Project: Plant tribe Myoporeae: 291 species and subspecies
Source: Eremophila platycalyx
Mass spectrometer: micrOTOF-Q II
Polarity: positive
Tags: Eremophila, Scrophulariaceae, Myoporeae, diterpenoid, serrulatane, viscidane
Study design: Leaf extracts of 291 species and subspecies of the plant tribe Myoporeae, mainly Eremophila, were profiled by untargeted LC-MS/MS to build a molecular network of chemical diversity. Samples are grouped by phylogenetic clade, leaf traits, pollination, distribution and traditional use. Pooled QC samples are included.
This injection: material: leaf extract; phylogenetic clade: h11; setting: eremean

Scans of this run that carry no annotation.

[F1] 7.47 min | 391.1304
# ++++ > 70 %
177.053
# ++ 10–30 %
145.028; 178.059; 179.066; 195.065; 233.149
# + ≤ 10 %
79.053; 81.065; 105.066; 109.063; 123.116; 125.061; 133.065; 133.104; 137.055; 149.057; 151.077; 160.049; 161.066; 196.063; 197.081; 251.175

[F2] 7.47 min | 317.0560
# ++++ > 70 %
302.041
# ++ 10–30 %
93.079; 168.001; 303.040
# + ≤ 10 %
91.074; 315.065

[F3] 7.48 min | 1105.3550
# ++++ > 70 %
391.137
# +++ 30–70 %
195.066
# ++ 10–30 %
177.054; 197.081; 373.126; 392.141; 553.192
# + ≤ 10 %
179.072; 196.074; 323.115; 339.106; 341.126; 342.121; 359.126; 371.109; 374.126; 389.121; 390.121; 393.140; 517.165; 535.192; 554.197

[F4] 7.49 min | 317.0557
# ++++ > 70 %
302.042
# ++ 10–30 %
303.047
# + ≤ 10 %
105.081; 119.079; 137.139; 149.156; 168.011; 199.019; 213.153; 257.263; 285.051; 304.084

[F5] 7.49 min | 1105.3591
# ++++ > 70 %
391.136
# +++ 30–70 %
195.065; 197.081
# ++ 10–30 %
177.056; 179.071; 341.123; 373.126; 392.144; 553.191
# + ≤ 10 %
196.066; 198.080; 323.117; 339.109; 359.131; 371.106; 374.129; 389.126; 390.128; 393.150; 517.179; 535.173; 554.194

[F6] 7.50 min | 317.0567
# ++++ > 70 %
302.042
# ++ 10–30 %
120.091; 168.004; 303.044
# + ≤ 10 %
153.010; 163.110

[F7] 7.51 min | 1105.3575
# ++++ > 70 %
391.138
# +++ 30–70 %
195.065; 197.079
# ++ 10–30 %
177.055; 179.070; 341.121; 373.127; 392.138; 553.191
# + ≤ 10 %
196.076; 198.076; 323.107; 339.099; 342.123; 359.134; 371.110; 374.122; 393.136; 517.167; 535.179; 554.193; 555.211

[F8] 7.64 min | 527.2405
# ++++ > 70 %
169.121; 179.069
# +++ 30–70 %
331.173
# ++ 10–30 %
109.023; 123.116; 161.060; 197.081; 313.160; 329.177; 491.231
# + ≤ 10 %
81.072; 124.120; 129.036; 151.099; 291.250; 313.212; 327.160; 344.334; 377.166; 455.232; 492.231

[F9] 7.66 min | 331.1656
# ++++ > 70 %
81.071; 123.116
# ++ 10–30 %
67.055; 81.032; 93.068; 95.083; 97.098; 124.120; 151.108; 169.122
# + ≤ 10 %
69.069; 71.050; 82.074; 85.064; 91.051; 99.048; 107.087; 111.078; 123.061; 133.100; 141.126; 170.123

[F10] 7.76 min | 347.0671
# ++++ > 70 %
314.042; 332.047
# +++ 30–70 %
286.047
# ++ 10–30 %
137.022; 153.019; 180.054; 258.060; 259.112; 289.058; 315.051; 317.051; 331.057; 332.177; 333.062
# + ≤ 10 %
119.078; 123.123; 125.025; 183.025; 221.086; 287.058

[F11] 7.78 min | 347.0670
# ++++ > 70 %
332.053
# +++ 30–70 %
286.049; 314.042
# ++ 10–30 %
258.052; 287.054; 315.049; 331.039; 333.059
# + ≤ 10 %
121.113; 153.015; 173.091; 183.029; 185.059; 209.047; 257.057; 289.077; 297.051; 300.796; 317.030; 332.182; 333.116; 345.060

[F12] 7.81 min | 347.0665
# ++++ > 70 %
332.051
# +++ 30–70 %
286.049; 314.041
# ++ 10–30 %
258.048; 287.051; 315.046; 333.052
# + ≤ 10 %
183.030; 257.038; 259.057; 261.076; 288.047; 289.027; 302.041; 303.045; 314.141; 317.026; 331.043

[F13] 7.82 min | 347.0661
# ++++ > 70 %
332.050
# +++ 30–70 %
286.048; 314.039
# ++ 10–30 %
258.049; 287.047; 315.048; 333.055
# + ≤ 10 %
137.023; 153.029; 183.026; 215.066; 259.059; 261.080; 289.057; 297.047; 302.034; 303.066; 316.043; 317.059; 331.041; 334.064

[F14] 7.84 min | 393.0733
# ++++ > 70 %
375.067
# ++ 10–30 %
180.038; 315.044; 332.052; 347.076; 360.051; 361.055; 376.083
# + ≤ 10 %
167.034; 195.053; 209.043; 261.080; 285.076; 303.045; 317.058; 318.035; 334.075; 343.035; 348.064; 362.054; 377.114; 393.073

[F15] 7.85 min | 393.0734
# ++++ > 70 %
375.072
# +++ 30–70 %
347.071
# ++ 10–30 %
315.050; 317.058; 360.050; 361.055; 362.055; 376.070; 393.078
# + ≤ 10 %
167.034; 261.076; 300.029; 303.085; 312.021; 318.074; 332.054; 333.057; 343.040; 345.006; 348.091; 349.088; 361.135

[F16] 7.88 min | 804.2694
# ++++ > 70 %
309.096
# +++ 30–70 %
291.086
# ++ 10–30 %
310.099
# + ≤ 10 %
163.037; 217.046; 292.089

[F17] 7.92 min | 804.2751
# ++++ > 70 %
309.094
# +++ 30–70 %
291.082
# ++ 10–30 %
310.095
# + ≤ 10 %
163.035; 164.041; 195.125; 197.058; 292.083; 310.149

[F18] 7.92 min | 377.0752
# ++++ > 70 %
362.063
# ++ 10–30 %
316.056; 344.054; 347.041; 363.065
# + ≤ 10 %
288.064; 317.060; 318.074; 345.055; 348.047; 361.056; 364.063

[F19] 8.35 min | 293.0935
# ++++ > 70 %
147.044
# ++ 10–30 %
119.051; 148.044
# + ≤ 10 %
87.044; 169.072

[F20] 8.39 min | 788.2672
# ++++ > 70 %
293.100
# +++ 30–70 %
275.092
# ++ 10–30 %
294.107
# + ≤ 10 %
147.047; 276.092; 333.203

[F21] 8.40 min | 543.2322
# ++++ > 70 %
177.054
# +++ 30–70 %
169.122; 345.173; 346.166
# ++ 10–30 %
149.058; 167.086; 175.038; 195.069; 327.158; 363.191
# + ≤ 10 %
95.085; 97.098; 123.114; 151.108; 159.046; 170.123; 178.068; 187.133; 188.144; 321.101; 364.180; 381.199

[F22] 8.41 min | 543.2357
# ++++ > 70 %
177.052
# +++ 30–70 %
169.121; 345.168
# ++ 10–30 %
149.057; 170.122; 195.063; 327.154; 346.172; 363.174
# + ≤ 10 %
81.068; 95.091; 123.116; 159.042; 175.034; 178.058; 187.132; 188.127; 301.191; 317.185; 328.158; 347.166; 364.189

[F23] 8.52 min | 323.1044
# ++++ > 70 %
177.054
# ++ 10–30 %
145.030; 178.056
# + ≤ 10 %
99.041; 128.130; 137.056; 149.054; 149.122; 163.039

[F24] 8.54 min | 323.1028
# ++++ > 70 %
177.055
# ++ 10–30 %
145.027; 178.057
# + ≤ 10 %
100.045; 117.029; 137.058; 146.033; 163.041

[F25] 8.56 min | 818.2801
# ++++ > 70 %
323.111
# +++ 30–70 %
305.101
# ++ 10–30 %
324.115
# + ≤ 10 %
137.077; 177.053; 306.106; 306.182; 324.164

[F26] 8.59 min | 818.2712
# ++++ > 70 %
323.109
# +++ 30–70 %
305.106
# ++ 10–30 %
306.102; 324.115
# + ≤ 10 %
177.052; 322.781; 677.336

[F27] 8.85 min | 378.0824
# ++++ > 70 %
362.062
# +++ 30–70 %
347.038
# ++ 10–30 %
319.044; 344.053; 361.054; 363.066
# + ≤ 10 %
313.030; 329.030; 345.056; 348.044; 364.069

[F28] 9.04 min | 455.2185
# ++++ > 70 %
165.090
# +++ 30–70 %
147.079
# ++ 10–30 %
101.023; 105.068; 107.083; 119.086; 121.099; 123.116; 137.100; 139.110; 148.085; 183.101; 193.086; 315.197
# + ≤ 10 %
81.069; 121.070; 166.091; 167.108; 175.070; 271.186; 273.180; 317.214

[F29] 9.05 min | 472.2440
# ++++ > 70 %
165.090
# +++ 30–70 %
147.079; 193.082
# ++ 10–30 %
101.022; 119.086; 121.097; 137.095; 166.096; 175.073; 183.104; 211.098; 315.187; 351.209
# + ≤ 10 %
83.083; 107.082; 139.109; 179.109; 191.132; 213.184; 273.200; 297.181; 352.244

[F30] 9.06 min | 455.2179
# ++++ > 70 %
165.090
# +++ 30–70 %
147.079
# ++ 10–30 %
101.024; 107.087; 119.085; 137.095; 167.102; 175.076; 183.100; 193.085; 315.197
# + ≤ 10 %
85.027; 105.070; 123.117; 139.114; 148.081; 149.091; 166.097; 179.108; 257.154; 273.187; 287.195
